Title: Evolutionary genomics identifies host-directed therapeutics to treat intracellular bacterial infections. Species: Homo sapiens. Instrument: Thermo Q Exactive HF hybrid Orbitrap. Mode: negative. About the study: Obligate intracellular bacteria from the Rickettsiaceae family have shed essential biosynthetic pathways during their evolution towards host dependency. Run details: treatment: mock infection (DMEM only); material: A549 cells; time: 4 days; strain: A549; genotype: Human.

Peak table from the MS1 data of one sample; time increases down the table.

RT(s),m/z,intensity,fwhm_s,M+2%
700,87.0088,4.1e5,2,-
701,90.9884,2.0e5,4,-
702,87.0088,3.9e5,3,-
703,126.9050,8.9e5,5,-
703,61.9883,7.7e5,2,-
703,102.9487,3.4e5,3,-
705,89.0245,1.3e6,1,-
705,126.9050,8.5e5,2,-
705,87.0088,3.5e5,2,-
705,91.0193,2.2e5,3,-
707,78.9590,1.8e5,8,-
707,61.9883,8.1e5,3,-
707,124.0403,2.0e5,81,-
708,102.9488,3.2e5,3,-
708,61.9883,8.8e5,5,-
708,87.0088,4.3e5,5,-
710,126.9049,9.5e5,1,-
710,102.9487,3.2e5,5,-
711,126.9050,9.4e5,1,-
713,61.9882,8.4e5,1,-
713,90.9874,2.3e5,1,-
713,126.9049,9.4e5,4,-
714,91.0193,2.4e5,4,-
714,61.9882,8.5e5,2,-
714,87.0088,3.9e5,4,-
715,87.0088,4.1e5,1,-
715,126.8809,1.1e5,42,-
716,61.9882,8.8e5,1,-
717,61.9883,9.2e5,2,-
717,87.0088,4.1e5,2,-
720,126.9050,9.4e5,5,-
721,91.0197,2.3e5,5,-
